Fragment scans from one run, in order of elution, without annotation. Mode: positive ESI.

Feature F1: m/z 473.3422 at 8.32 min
472.391 62
473.342 999

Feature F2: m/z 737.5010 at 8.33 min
737.500 999

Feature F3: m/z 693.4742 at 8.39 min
693.317 34
693.472 999

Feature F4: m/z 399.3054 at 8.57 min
95.082 45
97.102 49
297.278 999
298.282 195
299.284 65
399.306 842

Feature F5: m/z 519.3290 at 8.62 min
133.085 52
333.193 48
376.204 30
377.209 48
516.322 31
516.827 96
517.367 231
519.328 999

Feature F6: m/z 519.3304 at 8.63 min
144.079 43
162.989 62
282.274 76
516.322 42
516.828 68
517.370 460
519.330 999

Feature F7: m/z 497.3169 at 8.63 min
133.087 70
144.074 62
333.187 52
427.206 42
494.812 77
497.317 999

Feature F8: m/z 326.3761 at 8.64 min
186.220 249
326.375 999

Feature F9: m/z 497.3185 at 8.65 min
133.085 52
177.112 42
333.189 56
494.810 82
497.318 999

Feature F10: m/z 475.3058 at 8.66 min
133.085 55
282.282 76
311.296 310
312.296 78
333.188 89
472.797 102
473.343 335
475.304 999

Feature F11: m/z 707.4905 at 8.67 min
707.491 999

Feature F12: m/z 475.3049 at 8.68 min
144.078 83
177.111 86
282.276 89
311.291 156
312.294 80
472.247 55
472.296 67
473.235 48
473.342 151
475.304 999

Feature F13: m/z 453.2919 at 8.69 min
371.296 98
450.285 92
453.291 999

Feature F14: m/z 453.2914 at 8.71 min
369.297 66
370.303 82
371.299 90
450.278 70
450.791 78
453.291 999

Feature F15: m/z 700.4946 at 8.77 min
133.085 91
700.495 999

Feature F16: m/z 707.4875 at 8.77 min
707.490 999

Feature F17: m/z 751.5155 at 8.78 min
133.085 15
747.974 15
751.516 999

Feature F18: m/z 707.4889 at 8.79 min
707.489 999

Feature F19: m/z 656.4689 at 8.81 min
133.085 136
134.090 31
177.112 94
183.210 56
221.136 47
315.281 39
459.269 49
460.277 33
641.482 68
656.469 999

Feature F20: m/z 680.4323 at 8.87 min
133.084 95
677.457 59
678.421 54
680.430 999

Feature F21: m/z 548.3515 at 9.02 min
133.086 56
144.078 60
308.295 57
548.351 999

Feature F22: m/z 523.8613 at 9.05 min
133.085 999
177.111 555
421.248 594

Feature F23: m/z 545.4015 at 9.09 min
545.401 999

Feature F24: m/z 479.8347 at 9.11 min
133.086 508
144.080 470
177.111 974
333.186 674
377.214 999

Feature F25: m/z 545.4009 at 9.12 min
545.399 999

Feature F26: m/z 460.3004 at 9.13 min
460.300 999
460.800 391

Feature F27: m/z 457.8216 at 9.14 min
133.087 825
144.076 999
166.089 924
333.186 893
375.191 795

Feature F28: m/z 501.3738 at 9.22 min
499.370 52
501.374 999

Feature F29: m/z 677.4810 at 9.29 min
283.263 7
677.482 999

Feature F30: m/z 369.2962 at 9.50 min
106.086 60
311.297 114
324.327 47
369.297 999

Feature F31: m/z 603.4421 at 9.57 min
603.441 999

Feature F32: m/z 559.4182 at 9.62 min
559.418 999

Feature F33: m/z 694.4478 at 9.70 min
144.076 84
691.492 345
692.499 298
694.449 999

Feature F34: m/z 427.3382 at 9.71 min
324.328 51
427.336 999

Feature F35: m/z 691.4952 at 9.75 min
650.416 15
691.495 999

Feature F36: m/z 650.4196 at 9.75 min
133.085 91
144.074 59
177.113 51
188.098 38
377.215 36
647.468 721
648.471 476
650.422 999

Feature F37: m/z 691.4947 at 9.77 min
691.494 999

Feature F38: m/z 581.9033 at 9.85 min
133.085 443
144.075 327
166.091 392
177.111 380
283.262 999
284.266 272
311.294 260
421.248 249
499.265 323

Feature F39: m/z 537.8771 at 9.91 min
133.084 492
144.077 631
166.088 776
177.110 999
178.117 276
221.140 300
283.268 657
333.191 760
377.218 281

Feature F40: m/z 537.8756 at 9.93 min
133.086 661
177.114 999
395.211 828
396.223 766

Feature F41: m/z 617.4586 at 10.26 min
133.085 22
617.459 999

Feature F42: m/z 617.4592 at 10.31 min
597.372 29
617.460 999

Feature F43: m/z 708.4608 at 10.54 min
133.085 51
144.080 116
177.108 82
210.110 68
708.459 999

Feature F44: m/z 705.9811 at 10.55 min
133.087 591
144.073 999
177.110 674
210.110 299
232.125 278
333.187 261

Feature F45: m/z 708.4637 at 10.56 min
144.076 46
177.111 60
377.217 52
657.380 44
708.467 999

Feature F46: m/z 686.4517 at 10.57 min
133.085 98
144.076 72
166.089 57
177.111 70
188.102 54
377.213 65
421.239 51
686.450 999

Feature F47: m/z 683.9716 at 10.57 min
133.086 999
144.074 422
166.091 692
177.111 391
188.100 631
336.252 591
377.217 496

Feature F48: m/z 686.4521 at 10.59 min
133.088 64
144.079 79
177.109 56
377.213 53
421.242 53
686.452 999

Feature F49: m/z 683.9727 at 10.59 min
133.085 946
144.074 999
166.090 617
177.114 494
210.119 589
377.213 382

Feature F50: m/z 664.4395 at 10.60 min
133.086 113
144.076 58
166.088 55
177.115 55
188.103 90
309.274 70
662.434 64
664.440 999

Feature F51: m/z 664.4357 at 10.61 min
133.085 47
166.088 28
177.114 26
333.184 25
664.436 999

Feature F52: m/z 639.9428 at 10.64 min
133.084 528
144.075 999
166.088 879
177.111 867
188.102 418
283.261 431
311.292 374
333.187 358
377.210 487
421.239 277

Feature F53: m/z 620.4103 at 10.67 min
133.087 43
144.075 39
166.090 35
177.112 31
188.102 21
377.208 21
620.411 999

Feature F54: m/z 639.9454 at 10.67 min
133.086 750
144.076 408
177.112 411
188.105 265
221.135 275
283.262 999
289.160 245

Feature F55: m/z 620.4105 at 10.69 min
133.088 46
144.077 45
166.088 74
177.112 35
188.103 42
333.191 24
377.214 37
421.244 26
613.321 39
620.408 999

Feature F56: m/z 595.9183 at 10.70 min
133.086 592
144.077 303
166.092 440
177.112 999
188.104 556
333.183 292
455.324 341
525.285 333
569.320 358

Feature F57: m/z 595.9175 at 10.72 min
133.085 999
144.075 638
166.088 451
177.111 393
188.103 360
199.089 225
221.140 284
333.184 262
377.208 311
499.367 229

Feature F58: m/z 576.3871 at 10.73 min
133.082 84
166.091 102
188.099 71
377.208 43
421.234 40
576.383 999

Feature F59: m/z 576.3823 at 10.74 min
133.087 59
144.075 75
166.091 37
177.111 37
188.103 34
333.192 64
377.214 44
500.365 35
571.327 28
576.383 999

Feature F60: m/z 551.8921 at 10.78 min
133.087 999
144.077 851
166.089 754
177.111 437
525.287 554

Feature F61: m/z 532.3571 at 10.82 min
133.084 99
144.075 88
177.113 47
333.188 56
377.216 64
525.291 76
532.357 999

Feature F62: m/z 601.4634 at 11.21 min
601.462 999

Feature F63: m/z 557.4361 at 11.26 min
557.434 999

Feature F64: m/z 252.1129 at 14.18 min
133.088 145
134.095 271
146.096 225
158.095 123
160.111 214
176.142 999
177.143 119
184.050 86
212.080 75
252.113 756

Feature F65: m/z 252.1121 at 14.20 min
133.085 157
134.094 301
144.078 93
146.094 267
158.096 83
160.110 182
176.141 999
177.145 114
184.052 133
252.111 732

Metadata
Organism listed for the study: Homo sapiens
Mass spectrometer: maXis
Health: asthma
Material: child mattress dust
Data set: Mattress Dust
Tags: asthma
Repository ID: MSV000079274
